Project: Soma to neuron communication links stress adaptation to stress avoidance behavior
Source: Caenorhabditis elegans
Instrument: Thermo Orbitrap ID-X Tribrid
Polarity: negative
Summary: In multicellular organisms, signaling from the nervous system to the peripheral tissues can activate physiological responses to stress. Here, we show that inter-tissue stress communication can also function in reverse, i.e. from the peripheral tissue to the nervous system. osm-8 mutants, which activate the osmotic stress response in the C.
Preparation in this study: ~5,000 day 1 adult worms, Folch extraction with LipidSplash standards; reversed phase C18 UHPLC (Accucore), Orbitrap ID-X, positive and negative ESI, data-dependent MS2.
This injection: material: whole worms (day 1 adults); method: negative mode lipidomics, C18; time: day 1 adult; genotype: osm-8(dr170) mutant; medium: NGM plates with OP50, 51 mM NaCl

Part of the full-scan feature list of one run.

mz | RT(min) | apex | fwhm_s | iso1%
401.1452 | 2.79 | 3.5e4 | 12 | -
312.2543 | 2.81 | 2.3e5 | 12 | 23
372.2753 | 2.81 | 1.6e5 | 12 | -
479.2495 | 2.81 | 6.2e4 | 29 | -
605.3176 | 2.81 | 5.5e4 | 91 | -
702.3983 | 2.81 | 5.3e4 | 26 | -
517.2287 | 2.81 | 5.0e4 | 40 | -
549.2551 | 2.81 | 4.5e4 | 88 | -
323.1500 | 2.81 | 3.8e4 | 11 | -
359.2436 | 2.81 | 3.8e4 | 26 | -
799.0087 | 2.84 | 1.1e5 | 6 | -
545.2600 | 2.84 | 7.2e4 | 32 | -
353.1602 | 2.84 | 4.9e4 | 133 | -
254.2205 | 2.84 | 4.6e4 | 26 | -
333.1190 | 2.84 | 4.3e4 | 30 | -
393.1762 | 2.84 | 3.9e4 | 35 | -
561.3280 | 2.84 | 3.9e4 | 96 | -
388.2055 | 2.84 | 3.7e4 | 11 | -
551.3071 | 2.84 | 3.7e4 | 35 | -
607.3334 | 2.84 | 3.6e4 | 15 | -
455.2647 | 2.84 | 3.5e4 | 21 | -
604.3617 | 2.86 | 2.1e5 | 8 | 26
648.3492 | 2.86 | 1.3e5 | 9 | -
473.2748 | 2.86 | 1.0e5 | 18 | -
348.1745 | 2.86 | 9.0e4 | 12 | -
515.3223 | 2.86 | 8.0e4 | 18 | -
303.1731 | 2.86 | 7.3e4 | 9 | -
515.1263 | 2.86 | 5.5e4 | 15 | -
521.2879 | 2.86 | 4.8e4 | 27 | -
485.2753 | 2.86 | 4.6e4 | 67 | -
369.2278 | 2.86 | 4.3e4 | 6 | -
297.0976 | 2.86 | 4.3e4 | 14 | -
358.1949 | 2.86 | 3.7e4 | 105 | -
487.2550 | 2.89 | 2.0e5 | 15 | 29
397.1356 | 2.89 | 1.6e5 | 11 | -
516.1576 | 2.89 | 1.1e5 | 14 | -
599.2199 | 2.89 | 7.0e4 | 11 | -
567.1548 | 2.89 | 6.9e4 | 11 | -
379.1250 | 2.89 | 6.8e4 | 9 | -
443.1919 | 2.89 | 6.5e4 | 43 | -
403.2697 | 2.89 | 5.8e4 | 110 | -
501.3430 | 2.89 | 5.1e4 | 14 | -
466.1925 | 2.89 | 4.5e4 | 23 | -
650.3674 | 2.89 | 4.4e4 | 17 | -
619.3326 | 2.89 | 3.8e4 | 8 | -
499.3273 | 2.89 | 3.6e4 | 37 | -
593.0990 | 2.91 | 7.5e4 | 9 | -
598.2923 | 2.91 | 6.9e4 | 18 | -
321.2433 | 2.91 | 4.8e4 | 17 | -
253.1808 | 2.91 | 4.1e4 | 21 | -
605.2811 | 2.91 | 4.1e4 | 38 | -
485.3116 | 2.91 | 3.9e4 | 59 | -
337.1427 | 2.94 | 2.0e5 | 11 | -
520.3850 | 2.94 | 1.2e5 | 9 | -
339.1392 | 2.94 | 8.1e4 | 6 | -
330.2648 | 2.94 | 6.2e4 | 9 | -
603.3021 | 2.94 | 5.0e4 | 15 | -
295.1548 | 2.94 | 4.5e4 | 12 | -
455.3010 | 2.94 | 3.9e4 | 91 | -
682.3932 | 2.94 | 3.9e4 | 11 | -
380.2803 | 2.96 | 2.3e5 | 11 | -
423.2024 | 2.96 | 1.7e5 | 12 | -
603.3390 | 2.96 | 1.1e5 | 11 | -
460.8510 | 2.96 | 6.7e4 | 6 | -
752.4347 | 2.96 | 6.4e4 | 8 | -
389.1450 | 2.96 | 5.9e4 | 44 | -
288.1168 | 2.96 | 4.3e4 | 14 | -
543.3173 | 2.96 | 4.1e4 | 14 | -
599.4166 | 2.96 | 4.0e4 | 9 | -
634.3721 | 2.99 | 1.8e5 | 9 | 43
389.3269 | 2.99 | 1.3e5 | 12 | -
458.8537 | 2.99 | 1.2e5 | 11 | -
456.8560 | 2.99 | 1.1e5 | 9 | -
618.2739 | 2.99 | 4.9e4 | 9 | -
409.2075 | 2.99 | 3.7e4 | 50 | -
597.2887 | 3.01 | 2.0e5 | 15 | -
457.1024 | 3.01 | 4.5e4 | 11 | -
433.2802 | 3.04 | 4.6e4 | 24 | -
321.1917 | 3.04 | 3.7e4 | 40 | -
543.3426 | 3.06 | 1.1e5 | 8 | -
364.2046 | 3.06 | 5.3e4 | 20 | -
433.1710 | 3.06 | 4.0e4 | 26 | -
665.3868 | 3.06 | 4.0e4 | 8 | -
587.3071 | 3.06 | 4.0e4 | 15 | -
457.3167 | 3.06 | 4.0e4 | 73 | -
494.2237 | 3.06 | 3.9e4 | 30 | -
492.2726 | 3.09 | 1.1e5 | 11 | -
388.2055 | 3.09 | 4.2e4 | 11 | -
258.1426 | 3.09 | 3.5e4 | 15 | -
554.3459 | 3.12 | 1.9e5 | 9 | 32
665.0610 | 3.12 | 9.0e4 | 6 | -
547.3130 | 3.14 | 7.6e4 | 33 | -
478.2377 | 3.14 | 3.9e4 | 20 | -
734.4243 | 3.17 | 2.2e5 | 12 | 29
350.2464 | 3.17 | 1.6e5 | 11 | -
425.1852 | 3.17 | 1.0e5 | 11 | -
367.0886 | 3.19 | 2.2e5 | 12 | 21
365.1639 | 3.19 | 1.5e5 | 11 | -
287.2015 | 3.19 | 1.3e5 | 12 | -
377.1639 | 3.19 | 8.5e4 | 11 | -
531.2443 | 3.19 | 7.0e4 | 35 | -
479.2130 | 3.19 | 4.4e4 | 18 | -
373.2592 | 3.19 | 3.8e4 | 35 | -
377.2653 | 3.22 | 2.0e5 | 11 | -
573.3302 | 3.22 | 1.5e5 | 11 | -
360.2752 | 3.22 | 1.3e5 | 9 | -
436.3064 | 3.22 | 9.7e4 | 6 | -
642.2993 | 3.22 | 7.6e4 | 6 | -
563.2707 | 3.22 | 7.0e4 | 50 | -
254.2204 | 3.22 | 5.3e4 | 26 | -
311.1134 | 3.22 | 5.3e4 | 37 | -
314.0098 | 3.22 | 4.4e4 | 9 | -
459.1868 | 3.22 | 4.3e4 | 21 | -
345.1187 | 3.22 | 4.3e4 | 114 | -
1006.6840 | 3.24 | 2.2e5 | 6 | 72
666.3984 | 3.24 | 1.2e5 | 8 | -
402.2858 | 3.24 | 1.2e5 | 11 | -
492.3089 | 3.24 | 8.2e4 | 8 | -
289.0928 | 3.24 | 6.4e4 | 113 | -
325.1292 | 3.24 | 6.3e4 | 137 | -
309.2797 | 3.24 | 6.2e4 | 24 | -
485.2388 | 3.24 | 5.8e4 | 24 | -
301.0927 | 3.24 | 5.6e4 | 49 | -
309.1706 | 3.24 | 5.5e4 | 106 | -
589.2863 | 3.24 | 5.5e4 | 73 | -
428.2628 | 3.24 | 4.9e4 | 8 | -
421.2438 | 3.24 | 4.9e4 | 36 | -
462.2422 | 3.24 | 4.8e4 | 11 | -
371.1342 | 3.24 | 4.8e4 | 81 | -
565.2863 | 3.24 | 4.7e4 | 62 | -
411.2020 | 3.24 | 4.6e4 | 75 | -
469.2438 | 3.24 | 4.5e4 | 23 | -
503.2128 | 3.24 | 3.9e4 | 40 | -
376.2054 | 3.24 | 3.9e4 | 23 | -
607.3329 | 3.24 | 3.7e4 | 12 | -
590.3800 | 3.27 | 1.3e5 | 8 | -
473.2024 | 3.27 | 6.4e4 | 49 | -
432.2317 | 3.27 | 6.1e4 | 68 | -
469.3167 | 3.27 | 6.1e4 | 29 | -
258.1062 | 3.27 | 6.1e4 | 21 | -
537.2550 | 3.27 | 5.4e4 | 76 | -
662.3649 | 3.27 | 5.1e4 | 9 | -
603.3021 | 3.27 | 4.8e4 | 18 | -
401.2905 | 3.27 | 4.5e4 | 105 | -
499.2909 | 3.27 | 4.4e4 | 24 | -
647.3280 | 3.27 | 4.3e4 | 11 | -
513.2337 | 3.27 | 4.2e4 | 9 | -
513.2701 | 3.27 | 4.2e4 | 24 | -
284.1219 | 3.27 | 4.1e4 | 58 | -
573.3899 | 3.29 | 1.8e5 | 8 | 28
513.3686 | 3.29 | 1.6e5 | 8 | -
632.3563 | 3.29 | 7.5e4 | 23 | -
751.4111 | 3.29 | 6.8e4 | 11 | -
515.2494 | 3.29 | 6.6e4 | 131 | -
404.2005 | 3.29 | 6.1e4 | 12 | -
411.2748 | 3.29 | 4.8e4 | 32 | -
434.2109 | 3.29 | 4.6e4 | 21 | -
416.2003 | 3.29 | 4.6e4 | 12 | -
459.2960 | 3.29 | 4.5e4 | 30 | -
431.2647 | 3.29 | 4.2e4 | 58 | -
577.3228 | 3.29 | 3.7e4 | 14 | -
563.3609 | 3.32 | 8.2e4 | 8 | -
559.3128 | 3.32 | 7.2e4 | 38 | -
535.3122 | 3.32 | 6.4e4 | 23 | -
517.2285 | 3.32 | 5.3e4 | 11 | -
342.2646 | 3.32 | 4.7e4 | 11 | -
591.3382 | 3.32 | 4.7e4 | 27 | -
543.2809 | 3.32 | 4.7e4 | 56 | -
415.1605 | 3.32 | 4.7e4 | 46 | -
330.1637 | 3.32 | 4.2e4 | 21 | -
310.2386 | 3.34 | 1.4e5 | 9 | -
682.3928 | 3.34 | 8.9e4 | 11 | -
501.3064 | 3.34 | 6.6e4 | 38 | -
529.3016 | 3.34 | 4.7e4 | 17 | -
573.2913 | 3.34 | 4.5e4 | 134 | -
485.2752 | 3.34 | 4.3e4 | 14 | -
575.2706 | 3.34 | 4.2e4 | 11 | -
447.0636 | 3.37 | 1.6e5 | 11 | -
690.3979 | 3.37 | 5.7e4 | 33 | -
317.9766 | 3.37 | 4.2e4 | 14 | -
766.4505 | 3.37 | 4.0e4 | 11 | -
563.3069 | 3.37 | 3.9e4 | 9 | -
559.3100 | 3.39 | 7.9e4 | 18 | -
638.3667 | 3.39 | 6.0e4 | 14 | -
696.4087 | 3.39 | 5.0e4 | 17 | -
455.2646 | 3.39 | 4.2e4 | 32 | -
278.1760 | 3.42 | 7.3e4 | 8 | -
746.4238 | 3.42 | 6.3e4 | 12 | -
263.2014 | 3.42 | 5.6e4 | 9 | -
760.4393 | 3.42 | 5.5e4 | 17 | -
559.2758 | 3.42 | 5.1e4 | 53 | -
290.1325 | 3.42 | 5.0e4 | 33 | -
649.3434 | 3.42 | 4.7e4 | 8 | -
567.3405 | 3.45 | 1.6e5 | 6 | -
560.2968 | 3.45 | 1.5e5 | 8 | -
285.2434 | 3.45 | 1.0e5 | 26 | -
562.3149 | 3.45 | 6.7e4 | 8 | -
383.2072 | 3.45 | 6.0e4 | 37 | -
403.2697 | 3.45 | 5.2e4 | 41 | -
441.2126 | 3.45 | 5.1e4 | 30 | -
499.2545 | 3.45 | 4.5e4 | 73 | -
376.1690 | 3.45 | 4.5e4 | 15 | -
288.2923 | 3.45 | 4.3e4 | 8 | -
283.2277 | 3.47 | 1.5e5 | 59 | -
664.3827 | 3.47 | 1.5e5 | 17 | -
561.3295 | 3.47 | 1.1e5 | 14 | -
693.0921 | 3.47 | 1.1e5 | 6 | -
461.3116 | 3.47 | 8.2e4 | 15 | -
724.4403 | 3.47 | 7.8e4 | 9 | -
429.2854 | 3.47 | 6.5e4 | 68 | -
381.2642 | 3.47 | 3.9e4 | 11 | -
361.1324 | 3.50 | 1.7e5 | 11 | -
774.4549 | 3.50 | 1.2e5 | 11 | -
575.0929 | 3.50 | 1.1e5 | 18 | 51
339.2537 | 3.50 | 9.9e4 | 40 | -
441.2848 | 3.50 | 5.7e4 | 15 | -
273.1706 | 3.50 | 5.3e4 | 14 | -
359.2435 | 3.50 | 5.2e4 | 26 | -
367.2485 | 3.50 | 4.9e4 | 30 | -
358.1948 | 3.50 | 4.5e4 | 20 | -
356.2885 | 3.50 | 4.5e4 | 27 | -
513.1286 | 3.52 | 2.1e5 | 11 | 24
413.3268 | 3.52 | 1.5e5 | 46 | -
399.2748 | 3.52 | 1.0e5 | 38 | -
369.2643 | 3.52 | 9.5e4 | 82 | -
387.2748 | 3.52 | 7.9e4 | 29 | -
481.3530 | 3.52 | 7.3e4 | 37 | -
270.2154 | 3.52 | 6.0e4 | 67 | -
541.3743 | 3.52 | 5.6e4 | 41 | -
397.2590 | 3.52 | 5.5e4 | 58 | -
323.2591 | 3.52 | 4.8e4 | 37 | -
585.4370 | 3.52 | 4.5e4 | 15 | -
576.3302 | 3.55 | 1.1e5 | 9 | -
443.3011 | 3.55 | 6.0e4 | 32 | -
926.5388 | 3.55 | 5.6e4 | 33 | -
429.3218 | 3.55 | 5.5e4 | 61 | -
445.2802 | 3.55 | 4.8e4 | 21 | -
858.4762 | 3.55 | 4.8e4 | 18 | -
559.3486 | 3.55 | 4.5e4 | 18 | -
487.3273 | 3.57 | 1.7e5 | 11 | -
706.4299 | 3.57 | 1.4e5 | 11 | -
423.3476 | 3.57 | 1.1e5 | 37 | -
372.2752 | 3.57 | 9.8e4 | 8 | -
439.3425 | 3.57 | 9.3e4 | 47 | -
256.1997 | 3.57 | 8.2e4 | 49 | -
439.3057 | 3.57 | 7.6e4 | 18 | -
513.3794 | 3.57 | 7.5e4 | 50 | -
539.3948 | 3.57 | 7.0e4 | 41 | -
442.1077 | 3.57 | 6.7e4 | 6 | -
543.3534 | 3.57 | 6.3e4 | 21 | -
423.1500 | 3.57 | 6.1e4 | 11 | -
253.1807 | 3.57 | 5.8e4 | 9 | -
766.4490 | 3.57 | 5.3e4 | 6 | -
274.1012 | 3.57 | 5.0e4 | 44 | -
497.3113 | 3.57 | 4.8e4 | 14 | -
465.3581 | 3.57 | 4.1e4 | 14 | -
301.2260 | 3.60 | 1.7e5 | 6 | -
411.3113 | 3.60 | 1.4e5 | 38 | -
437.2905 | 3.60 | 1.2e5 | 18 | -
343.2486 | 3.60 | 1.1e5 | 30 | -
385.2955 | 3.60 | 1.0e5 | 35 | -
730.4295 | 3.60 | 9.7e4 | 17 | -
722.4244 | 3.60 | 9.5e4 | 6 | -
397.2955 | 3.60 | 9.1e4 | 40 | -
660.3877 | 3.60 | 8.4e4 | 20 | -
370.3040 | 3.60 | 8.4e4 | 40 | -
944.5484 | 3.60 | 7.5e4 | 41 | -
485.3479 | 3.60 | 6.6e4 | 33 | -
455.3010 | 3.60 | 6.3e4 | 50 | -
511.3635 | 3.60 | 6.0e4 | 26 | -
470.3928 | 3.60 | 5.3e4 | 11 | -
495.3686 | 3.60 | 5.1e4 | 43 | -
485.3120 | 3.60 | 5.0e4 | 26 | -
426.3302 | 3.60 | 4.8e4 | 26 | -
846.4760 | 3.60 | 4.7e4 | 9 | -
353.3057 | 3.62 | 2.0e5 | 40 | -
704.4136 | 3.62 | 1.8e5 | 21 | 59
602.3460 | 3.62 | 1.7e5 | 9 | -
469.3531 | 3.62 | 1.5e5 | 30 | -
383.2799 | 3.62 | 1.5e5 | 43 | -
325.2382 | 3.62 | 1.3e5 | 49 | -
474.2861 | 3.62 | 1.1e5 | 35 | -
550.3147 | 3.62 | 1.1e5 | 6 | -
481.3894 | 3.62 | 1.1e5 | 44 | -
530.1977 | 3.62 | 1.0e5 | 6 | -
399.3112 | 3.62 | 9.5e4 | 35 | -
299.2226 | 3.62 | 9.4e4 | 53 | -
509.3844 | 3.62 | 9.3e4 | 30 | -
541.4106 | 3.62 | 9.1e4 | 37 | -
327.2903 | 3.62 | 8.3e4 | 38 | -
499.3272 | 3.62 | 8.3e4 | 32 | -
513.3426 | 3.62 | 7.9e4 | 35 | -
360.1742 | 3.62 | 7.5e4 | 82 | -
523.4000 | 3.62 | 7.3e4 | 43 | -
409.2955 | 3.62 | 6.9e4 | 58 | -
485.3843 | 3.62 | 6.8e4 | 32 | -
620.3564 | 3.62 | 6.7e4 | 23 | -
569.1365 | 3.62 | 6.4e4 | 11 | -
425.2905 | 3.62 | 6.3e4 | 64 | -
483.3323 | 3.62 | 6.2e4 | 50 | -
553.4106 | 3.62 | 6.1e4 | 44 | -
456.3772 | 3.62 | 6.1e4 | 53 | -
437.3266 | 3.62 | 5.8e4 | 15 | -
611.4525 | 3.62 | 5.5e4 | 29 | -
555.3897 | 3.62 | 5.4e4 | 41 | -
646.3719 | 3.62 | 5.3e4 | 17 | -
512.4037 | 3.62 | 5.0e4 | 26 | -
471.2960 | 3.62 | 5.0e4 | 30 | -
457.3166 | 3.62 | 4.8e4 | 62 | -
286.2103 | 3.62 | 4.4e4 | 15 | -
467.3738 | 3.65 | 1.9e5 | 43 | 36
355.2850 | 3.65 | 1.6e5 | 53 | -
652.3825 | 3.65 | 1.4e5 | 15 | 46
395.3163 | 3.65 | 1.3e5 | 37 | -
455.3375 | 3.65 | 1.2e5 | 29 | -
396.2176 | 3.65 | 1.1e5 | 11 | -
441.3581 | 3.65 | 8.4e4 | 38 | -
525.3793 | 3.65 | 8.1e4 | 44 | -
583.4214 | 3.65 | 8.1e4 | 38 | -
513.4157 | 3.65 | 5.9e4 | 41 | -
557.4055 | 3.65 | 5.2e4 | 8 | -
564.3437 | 3.67 | 1.9e5 | 6 | -
409.3319 | 3.67 | 1.6e5 | 32 | 44
427.3424 | 3.67 | 1.4e5 | 27 | -
469.3895 | 3.67 | 1.3e5 | 38 | -
441.3218 | 3.67 | 1.0e5 | 32 | -
313.2747 | 3.67 | 8.4e4 | 46 | -
467.3375 | 3.67 | 8.1e4 | 50 | -
499.3636 | 3.67 | 8.0e4 | 37 | -
555.4263 | 3.67 | 6.9e4 | 67 | -
828.4659 | 3.67 | 5.7e4 | 21 | -
571.4213 | 3.67 | 5.2e4 | 17 | -
314.2417 | 3.67 | 4.0e4 | 21 | -
413.2904 | 3.70 | 2.1e5 | 14 | 29
397.3319 | 3.70 | 1.7e5 | 40 | 31
325.2747 | 3.70 | 1.6e5 | 43 | -
525.4158 | 3.70 | 1.3e5 | 52 | -
604.3615 | 3.70 | 1.2e5 | 9 | -
497.3844 | 3.70 | 1.2e5 | 43 | -
357.2642 | 3.70 | 1.2e5 | 8 | -
493.3894 | 3.70 | 7.1e4 | 47 | -
583.4577 | 3.70 | 7.0e4 | 59 | -
471.3324 | 3.70 | 6.5e4 | 70 | -
618.3408 | 3.70 | 6.3e4 | 17 | -
575.3070 | 3.70 | 6.2e4 | 123 | -
569.4055 | 3.70 | 6.0e4 | 33 | -
587.3455 | 3.70 | 5.0e4 | 9 | -
623.4526 | 3.70 | 4.8e4 | 17 | -
420.2317 | 3.70 | 4.5e4 | 33 | -
459.2958 | 3.70 | 4.0e4 | 12 | -
289.2172 | 3.72 | 2.2e5 | 6 | -
311.2589 | 3.72 | 1.9e5 | 35 | -
720.4449 | 3.72 | 1.9e5 | 11 | 45
425.3268 | 3.72 | 1.7e5 | 49 | -
739.0188 | 3.72 | 1.6e5 | 6 | -
738.4559 | 3.72 | 1.4e5 | 8 | -
511.4001 | 3.72 | 1.4e5 | 35 | -
439.3788 | 3.72 | 1.4e5 | 43 | -
795.2727 | 3.72 | 1.3e5 | 6 | -
495.4052 | 3.72 | 1.2e5 | 41 | 39
567.4264 | 3.72 | 9.1e4 | 43 | -
595.4577 | 3.72 | 6.7e4 | 23 | -
527.4314 | 3.72 | 5.9e4 | 38 | -
413.3633 | 3.72 | 4.5e4 | 15 | -
354.3090 | 3.72 | 3.9e4 | 14 | -
517.3378 | 3.75 | 2.2e5 | 8 | -
455.3738 | 3.75 | 2.0e5 | 29 | -
299.0263 | 3.75 | 1.5e5 | 6 | -
744.4450 | 3.75 | 1.3e5 | 17 | -
371.2799 | 3.75 | 1.3e5 | 44 | -
367.2849 | 3.75 | 1.3e5 | 41 | -
453.3581 | 3.75 | 1.2e5 | 41 | -
353.2694 | 3.75 | 1.1e5 | 46 | -
681.2959 | 3.75 | 9.4e4 | 8 | -
551.4314 | 3.75 | 8.7e4 | 37 | -
581.4420 | 3.75 | 8.0e4 | 41 | -
346.2595 | 3.75 | 7.3e4 | 59 | -
381.3007 | 3.75 | 6.9e4 | 59 | -
390.3123 | 3.75 | 6.9e4 | 65 | -
527.3949 | 3.75 | 6.5e4 | 41 | -
471.3688 | 3.75 | 6.1e4 | 52 | -
960.5435 | 3.75 | 5.8e4 | 52 | -
452.3822 | 3.75 | 5.6e4 | 23 | -
597.4369 | 3.75 | 5.5e4 | 41 | -
315.2175 | 3.75 | 5.1e4 | 65 | -
927.5420 | 3.75 | 3.9e4 | 11 | -
464.3142 | 3.77 | 1.9e5 | 6 | -
423.2725 | 3.77 | 1.5e5 | 6 | -
383.3163 | 3.77 | 1.5e5 | 35 | -
359.2200 | 3.77 | 1.3e5 | 6 | -
331.2277 | 3.77 | 1.2e5 | 6 | -
483.3687 | 3.77 | 1.1e5 | 59 | -
433.1718 | 3.77 | 8.4e4 | 11 | -
567.4627 | 3.77 | 8.3e4 | 55 | -
569.4420 | 3.77 | 7.6e4 | 50 | -
451.3427 | 3.77 | 7.4e4 | 30 | -
565.4470 | 3.77 | 7.4e4 | 56 | -
625.4680 | 3.77 | 7.4e4 | 40 | -
537.4157 | 3.77 | 7.3e4 | 37 | -
555.4627 | 3.77 | 6.5e4 | 32 | -
